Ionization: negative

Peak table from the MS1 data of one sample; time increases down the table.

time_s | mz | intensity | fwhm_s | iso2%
528 | 197.806 | 3.6e1 | 11 | -
528 | 159.871 | 1.2e1 | 4 | -
528 | 270.861 | 4.1e0 | 6 | -
529 | 143.866 | 8.8e0 | 5 | -
529 | 165.852 | 7.1e0 | 8 | -
530 | 180.862 | 9.1e0 | 5 | -
530 | 161.921 | 4.1e0 | 3 | -
530 | 352.848 | 9.1e0 | 3 | -
531 | 179.838 | 1.2e1 | 2 | -
531 | 178.846 | 4.1e0 | 3 | -
531 | 207.829 | 1.7e1 | 4 | -
531 | 174.877 | 8.4e0 | 2 | -
531 | 101.942 | 7.1e0 | 4 | -
531 | 124.891 | 5.1e0 | 6 | -
531 | 316.730 | 4.1e0 | 4 | -
532 | 159.864 | 1.6e1 | 4 | -
532 | 187.848 | 7.1e0 | 6 | -
532 | 178.846 | 4.1e0 | 3 | -
532 | 183.013 | 1.9e1 | 3 | -
533 | 141.866 | 1.3e1 | 6 | -
534 | 103.919 | 1.6e1 | 4 | -
534 | 532.090 | 7.1e0 | 3 | -
535 | 170.834 | 4.6e1 | 3 | -
535 | 102.944 | 2.1e1 | 7 | -
536 | 129.868 | 4.1e0 | 6 | -
536 | 161.864 | 2.1e1 | 4 | -
536 | 135.898 | 6.2e0 | 6 | -
537 | 531.085 | 4.4e1 | 18 | -
537 | 178.976 | 8.1e0 | 3 | -
538 | 134.892 | 1.5e1 | 10 | -
539 | 122.888 | 6.1e0 | 4 | -
540 | 134.985 | 9.1e0 | 3 | -
540 | 262.853 | 5.1e0 | 5 | -
540 | 137.008 | 3.9e1 | 5 | -
540 | 100.930 | 1.7e1 | 9 | -
541 | 162.985 | 9.1e0 | 5 | -
541 | 123.898 | 6.4e0 | 4 | -
541 | 172.831 | 4.1e1 | 35 | -
541 | 199.802 | 1.1e1 | 3 | -
541 | 676.029 | 9.1e0 | 5 | -
541 | 122.896 | 7.0e0 | 12 | -
542 | 127.871 | 3.0e1 | 19 | -
542 | 102.943 | 1.3e1 | 3 | -
542 | 118.991 | 6.1e0 | 6 | -
543 | 114.936 | 1.0e1 | 5 | -
543 | 151.876 | 1.0e1 | 2 | -
543 | 144.920 | 6.1e0 | 4 | -
544 | 137.008 | 4.0e1 | 21 | -
544 | 221.155 | 3.5e1 | 6 | -
544 | 180.863 | 6.1e0 | 5 | -
544 | 236.105 | 6.1e1 | 6 | -
544 | 520.056 | 2.1e1 | 7 | -
544 | 136.875 | 1.0e1 | 4 | -
545 | 162.982 | 1.1e1 | 6 | -
545 | 137.005 | 3.9e1 | 5 | -
545 | 174.828 | 1.8e1 | 6 | -
545 | 125.925 | 9.1e0 | 9 | -
545 | 528.110 | 7.4e0 | 4 | -
546 | 100.932 | 1.7e1 | 5 | -
547 | 102.948 | 2.0e1 | 5 | -
547 | 157.861 | 8.1e0 | 9 | -
548 | 520.048 | 2.5e1 | 5 | -
548 | 528.094 | 1.5e1 | 7 | -
548 | 143.868 | 7.2e0 | 6 | -
548 | 100.928 | 2.0e1 | 5 | -
548 | 118.929 | 5.1e0 | 6 | -
549 | 159.871 | 1.4e1 | 3 | -
550 | 510.023 | 1.7e1 | 7 | -
550 | 678.001 | 5.1e0 | 5 | -
550 | 179.840 | 5.1e0 | 7 | -
551 | 236.101 | 4.8e1 | 6 | -
551 | 141.866 | 1.3e1 | 6 | -
551 | 114.939 | 1.3e1 | 4 | -
551 | 165.860 | 6.1e0 | 5 | -
552 | 182.853 | 8.1e0 | 5 | -
552 | 164.837 | 8.1e0 | 5 | -
553 | 125.876 | 3.8e1 | 7 | -
553 | 117.927 | 2.0e1 | 8 | -
553 | 199.803 | 1.9e1 | 5 | -
553 | 174.829 | 1.6e1 | 3 | -
554 | 293.172 | 3.1e1 | 21 | -
554 | 102.949 | 2.0e1 | 15 | -
554 | 207.835 | 1.2e1 | 8 | -
554 | 151.881 | 8.5e0 | 3 | -
555 | 125.871 | 4.1e1 | 4 | -
555 | 221.152 | 3.4e1 | 6 | -
555 | 162.837 | 2.9e1 | 18 | -
555 | 100.931 | 1.9e1 | 13 | -
556 | 236.107 | 5.2e1 | 3 | -
556 | 174.826 | 1.4e1 | 5 | -
556 | 138.873 | 6.4e0 | 7 | -
556 | 103.921 | 1.4e1 | 10 | -
556 | 511.096 | 1.1e1 | 3 | -
557 | 173.822 | 4.1e0 | 3 | -
557 | 183.012 | 1.7e1 | 6 | -
557 | 146.937 | 1.0e1 | 9 | -
558 | 178.859 | 1.3e1 | 5 | -
558 | 187.853 | 6.7e0 | 5 | -
558 | 529.122 | 4.1e0 | 6 | -
558 | 134.987 | 8.1e0 | 8 | -
559 | 531.080 | 2.6e1 | 4 | -
559 | 117.930 | 1.8e1 | 4 | -
559 | 522.039 | 9.8e0 | 4 | -
561 | 180.860 | 8.1e0 | 3 | -
561 | 229.019 | 6.1e0 | 4 | -
561 | 115.919 | 3.5e1 | 53 | -
562 | 531.084 | 2.0e1 | 3 | -
562 | 174.827 | 1.7e1 | 4 | -
562 | 556.004 | 8.1e0 | 6 | -
562 | 368.976 | 2.3e1 | 7 | -
562 | 178.976 | 9.1e0 | 6 | -
562 | 314.739 | 9.1e0 | 6 | -
563 | 161.863 | 1.9e1 | 14 | -
563 | 136.867 | 6.1e0 | 5 | -
564 | 195.811 | 3.5e1 | 16 | -
565 | 134.890 | 2.3e1 | 11 | -
565 | 134.986 | 7.1e0 | 5 | -
565 | 143.861 | 6.1e0 | 6 | -
565 | 141.868 | 1.4e1 | 9 | -
565 | 151.873 | 9.1e0 | 5 | -
566 | 127.870 | 2.9e1 | 13 | -
566 | 162.984 | 1.1e1 | 8 | -
566 | 103.917 | 8.1e0 | 9 | -
566 | 207.836 | 6.1e0 | 5 | -
567 | 117.928 | 2.2e1 | 9 | -
567 | 115.917 | 3.4e1 | 9 | -
567 | 218.852 | 8.9e0 | 2 | -
567 | 118.991 | 7.0e0 | 7 | -
568 | 102.947 | 2.4e1 | 3 | -
568 | 125.874 | 4.1e1 | 18 | -
568 | 153.870 | 6.7e0 | 4 | -
569 | 178.974 | 7.9e0 | 8 | -
569 | 151.922 | 4.1e0 | 6 | -
569 | 236.100 | 3.9e1 | 5 | -
569 | 100.933 | 1.4e1 | 6 | -
569 | 171.876 | 5.1e0 | 5 | -
570 | 293.177 | 2.2e1 | 8 | -
570 | 162.836 | 4.3e1 | 4 | -
570 | 221.148 | 3.2e1 | 4 | -
570 | 179.843 | 8.8e0 | 7 | -
570 | 218.869 | 5.2e0 | 3 | -
571 | 145.931 | 1.3e1 | 4 | -
571 | 169.893 | 4.6e0 | 4 | -
571 | 177.846 | 7.1e0 | 3 | -
571 | 101.929 | 6.1e0 | 4 | -
572 | 206.971 | 1.5e1 | 4 | -
572 | 190.928 | 4.1e0 | 6 | -
573 | 138.861 | 6.1e0 | 4 | -
573 | 183.011 | 1.7e1 | 7 | -
573 | 146.937 | 1.0e1 | 5 | -
573 | 118.933 | 7.6e0 | 4 | -
574 | 207.829 | 1.1e1 | 4 | -
574 | 126.889 | 5.1e0 | 3 | -
575 | 173.827 | 4.1e0 | 3 | -
575 | 195.809 | 4.6e1 | 3 | -
575 | 136.875 | 1.5e1 | 6 | -
575 | 152.905 | 6.1e0 | 4 | -
575 | 552.637 | 4.1e0 | 4 | -
576 | 368.966 | 2.3e1 | 3 | -
576 | 134.980 | 9.1e0 | 3 | -
576 | 153.867 | 8.1e0 | 8 | -
576 | 127.872 | 2.7e1 | 10 | -
576 | 159.864 | 1.0e1 | 5 | -
577 | 100.930 | 1.4e1 | 5 | -
577 | 145.929 | 1.0e1 | 3 | -
577 | 188.846 | 8.1e0 | 4 | -
577 | 118.924 | 6.1e0 | 7 | -
577 | 168.992 | 1.2e1 | 5 | -
577 | 155.865 | 5.1e0 | 3 | -
578 | 293.176 | 6.1e0 | 3 | -
578 | 112.980 | 6.1e0 | 6 | -
579 | 122.892 | 8.1e0 | 9 | -
579 | 207.927 | 7.1e0 | 5 | -
579 | 172.834 | 3.5e1 | 9 | -
580 | 174.825 | 1.9e1 | 4 | -
580 | 125.873 | 4.5e1 | 9 | -
580 | 173.870 | 1.0e1 | 11 | -
580 | 118.991 | 6.1e0 | 4 | -
581 | 161.869 | 1.7e1 | 7 | -
581 | 114.936 | 1.1e1 | 4 | -
582 | 164.836 | 2.2e1 | 15 | -
582 | 145.931 | 1.3e1 | 10 | -
582 | 103.916 | 9.4e0 | 3 | -
582 | 118.992 | 8.7e0 | 3 | -
583 | 159.871 | 1.4e1 | 8 | -
583 | 183.011 | 1.1e1 | 10 | -
583 | 168.835 | 2.9e1 | 21 | -
583 | 206.969 | 7.8e0 | 4 | -
584 | 574.699 | 4.1e0 | 4 | -
585 | 206.972 | 1.2e1 | 6 | -
585 | 137.007 | 4.4e1 | 20 | -
585 | 334.793 | 4.1e0 | 5 | -
586 | 199.803 | 2.9e1 | 7 | -
586 | 176.828 | 8.1e0 | 5 | -
586 | 161.861 | 1.1e1 | 3 | -
586 | 100.929 | 9.9e0 | 3 | -
586 | 177.842 | 7.1e0 | 4 | -
587 | 102.945 | 1.5e1 | 8 | -
587 | 122.893 | 1.2e1 | 4 | -
587 | 326.765 | 7.1e0 | 2 | -
